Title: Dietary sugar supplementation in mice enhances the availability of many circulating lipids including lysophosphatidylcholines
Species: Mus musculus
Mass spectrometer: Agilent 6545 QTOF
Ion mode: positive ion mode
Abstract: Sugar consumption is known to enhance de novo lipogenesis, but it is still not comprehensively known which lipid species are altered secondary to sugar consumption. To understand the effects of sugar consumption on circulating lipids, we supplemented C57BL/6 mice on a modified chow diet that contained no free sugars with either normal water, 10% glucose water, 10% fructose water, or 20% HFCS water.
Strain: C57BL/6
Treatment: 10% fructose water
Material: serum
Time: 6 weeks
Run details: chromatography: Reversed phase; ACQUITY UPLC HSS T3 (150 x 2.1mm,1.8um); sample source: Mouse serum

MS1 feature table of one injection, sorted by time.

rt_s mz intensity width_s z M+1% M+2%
391 264.9 3.2e2 3 - - -
392 374.3 6.9e2 10 - - -
393 237.1 6.9e2 3 - - -
393 486.3 4.4e2 6 - - -
393 672.4 4.0e2 34 - - -
393 500.4 3.3e2 5 - - -
394 610.8 3.6e2 14 - - -
394 283.3 1.4e3 18 - - -
395 526.4 1.4e3 7 - - -
396 892.5 4.4e2 13 - - -
396 382.4 3.5e2 5 - - -
396 936.6 2.8e2 9 - - -
398 748.8 9.2e2 35 - - -
400 820.5 3.3e2 12 - - -
400 327.2 2.9e2 7 - - -
401 526.4 1.5e3 7 1 35 22
401 776.5 3.1e2 14 - - -
402 515.4 3.0e2 4 - - -
402 434.8 2.8e2 3 - - -
402 184.1 6.5e2 10 - - -
402 484.4 4.3e2 30 - - -
404 283.3 1.6e3 42 - - -
404 293.3 8.9e2 8 - - -
404 483.4 5.4e2 15 - - -
404 281.3 2.8e2 2 - - -
405 263.2 4.0e2 7 - - -
405 1166.7 3.8e2 81 - - -
406 792.8 7.5e2 95 - - -
406 264.9 2.9e2 3 - - -
406 616.5 3.4e2 21 - - -
407 462.8 4.9e2 58 - - -
408 412.9 4.7e2 106 - - -
408 425.2 3.4e2 4 - - -
408 836.8 3.3e2 3 - - -
409 482.4 1.7e3 15 - - -
409 892.5 3.1e2 4 - - -
410 321.2 9.2e2 6 - - -
410 610.8 3.3e2 11 - - -
410 257.3 3.8e2 10 - - -
411 498.3 1.1e3 8 - - -
411 563.6 6.4e2 155 - - -
411 864.5 3.5e2 45 - - -
411 512.3 6.4e2 10 - - -
411 660.8 3.0e2 3 - - -
412 499.3 4.1e2 9 - - -
412 264.9 3.6e2 15 - - -
412 281.3 3.2e2 6 - - -
413 528.9 3.6e2 23 - - -
414 1342.7 3.2e2 8 - - -
414 836.8 2.8e2 13 - - -
415 439.4 4.6e2 8 - - -
417 990.7 4.8e2 111 - - -
417 315.2 4.3e2 5 - - -
418 438.4 1.3e3 14 - - -
418 443.3 3.4e2 8 - - -
419 239.1 4.4e2 14 - - -
420 307.3 4.0e2 5 - - -
420 195.1 3.4e2 10 - - -
420 1298.7 2.9e2 12 - - -
421 650.4 1.9e3 13 1 43 -
422 660.7 3.3e2 6 - - -
422 498.3 5.8e2 8 - - -
422 257.3 4.1e2 14 - - -
423 512.3 3.7e2 5 - - -
423 341.3 3.4e2 3 - - -
423 572.4 3.0e2 8 - - -
424 411.2 7.3e2 7 - - -
424 482.3 6.8e2 7 - - -
424 936.6 3.1e2 6 - - -
424 281.3 2.9e2 8 - - -
424 672.4 2.8e2 5 - - -
425 610.8 3.2e2 12 - - -
426 394.4 5.9e2 15 - - -
426 528.9 3.4e2 15 - - -
426 1100.8 3.1e2 2 - - -
428 908.6 3.4e2 46 - - -
431 264.9 4.3e2 6 - - -
432 748.8 7.2e2 2 - - -
432 716.4 4.6e2 174 - - -
433 1100.8 4.3e2 7 - - -
433 372.4 6.3e2 21 - - -
433 572.4 3.3e2 4 - - -
434 546.4 7.5e2 7 - - -
434 722.3 3.3e2 8 - - -
434 1342.7 3.0e2 4 - - -
434 352.3 2.8e2 4 - - -
435 632.8 3.3e2 9 - - -
437 820.5 3.6e2 13 - - -
438 748.8 8.2e2 6 - - -
438 672.5 5.4e2 15 - - -
438 608.4 4.4e2 12 - - -
439 420.3 3.9e2 5 - - -
439 264.9 3.1e2 6 - - -
440 390.3 2.9e2 7 - - -
441 1100.8 3.2e2 2 - - -
441 283.3 1.3e3 8 - - -
443 748.8 7.6e2 4 - - -
443 484.4 3.5e2 11 - - -
444 678.5 3.4e2 5 - - -
444 440.4 3.1e2 6 - - -
445 628.5 6.2e2 7 - - -
446 848.5 5.3e2 111 - - -
447 752.4 1.9e3 7 1 61 -
447 918.6 1.2e3 8 1 69 24
447 874.5 5.2e2 7 1 71 -
447 847.5 4.1e2 5 - - -
447 616.5 3.7e2 5 - - -
447 813.3 3.7e2 4 - - -
447 888.5 3.7e2 6 - - -
447 864.5 3.4e2 19 - - -
447 710.4 1.5e3 7 1 47 -
447 748.8 8.0e2 11 - - -
447 697.3 7.3e2 7 - - -
447 1360.7 6.5e2 4 1 71 -
447 1290.6 4.9e2 4 1 88 -
447 581.2 4.7e2 5 - - -
448 696.4 5.6e2 8 - - -
448 835.3 5.2e2 6 - - -
448 892.5 4.5e2 51 - - -
450 572.4 3.7e2 18 - - -
451 234.2 4.1e2 5 - - -
452 504.3 7.1e2 8 - - -
452 341.3 4.2e2 5 - - -
453 434.8 4.0e2 3 - - -
453 214.9 3.8e2 18 - - -
453 623.4 3.7e2 5 - - -
453 820.5 3.4e2 11 - - -
453 171.1 4.3e2 7 - - -
454 283.3 1.9e3 25 - - -
454 550.4 1.1e3 7 1 39 -
454 680.3 5.0e2 4 - - -
454 420.3 4.7e2 6 - - -
454 528.4 4.1e2 8 - - -
455 672.4 4.1e2 32 - - -
455 660.5 2.9e2 11 - - -
455 622.4 8.3e2 12 - - -
455 584.5 7.3e2 17 - - -
455 510.4 2.9e2 3 - - -
456 628.5 5.4e2 10 - - -
457 1100.8 2.8e2 10 - - -
458 1166.7 3.7e2 4 - - -
458 1342.7 3.0e2 6 - - -
458 748.8 9.1e2 4 - - -
458 528.9 3.2e2 7 - - -
459 521.3 3.1e2 5 - - -
459 588.8 2.9e2 4 - - -
459 430.4 1.7e3 6 - - -
461 540.4 9.2e2 17 - - -
461 431.4 5.7e2 7 - - -
462 257.3 5.5e2 13 - - -
462 281.3 4.0e2 4 - - -
462 660.7 3.0e2 4 - - -
463 354.3 3.7e2 15 - - -
465 610.8 3.6e2 9 - - -
465 484.4 3.5e2 12 - - -
465 473.4 3.5e2 12 - - -
465 660.7 3.2e2 5 - - -
465 672.4 2.8e2 8 - - -
466 390.9 3.0e2 3 - - -
467 748.8 7.9e2 21 - - -
467 1012.7 3.4e2 16 - - -
467 1100.8 3.3e2 9 - - -
467 434.8 3.2e2 18 - - -
468 792.8 8.4e2 33 - - -
468 528.4 4.0e2 15 - - -
469 412.9 4.8e2 62 - - -
469 770.5 5.2e2 6 - - -
469 820.5 3.1e2 4 - - -
470 864.5 3.2e2 12 - - -
470 756.4 7.2e2 7 - - -
470 588.8 3.2e2 13 - - -
470 908.6 3.1e2 12 - - -
471 496.4 1.1e3 17 - - -
471 1166.7 4.1e2 25 - - -
472 892.5 3.9e2 19 - - -
472 572.4 3.6e2 12 - - -
472 1188.7 3.0e2 8 - - -
474 497.4 3.5e2 5 - - -
475 285.2 7.8e2 7 - - -
475 528.4 3.3e2 5 - - -
476 283.3 1.5e3 7 - - -
479 792.8 7.0e2 4 - - -
479 430.4 4.6e2 10 - - -
479 390.9 3.2e2 7 - - -
481 340.3 3.8e2 4 - - -
481 497.4 3.5e2 4 - - -
481 434.8 4.0e2 7 - - -
481 584.5 2.8e2 2 - - -
482 452.4 7.6e2 17 - - -
482 610.8 3.7e2 6 - - -
483 660.8 3.5e2 18 - - -
483 257.3 2.9e2 3 - - -
483 265.3 2.9e2 7 - - -
484 377.3 4.3e2 6 - - -
484 376.3 9.7e2 6 - - -
485 441.4 1.4e3 4 1 38 -
485 354.3 1.4e3 7 1 24 -
485 473.4 3.6e2 8 - - -
485 337.3 3.3e2 4 - - -
485 1342.7 2.9e2 3 - - -
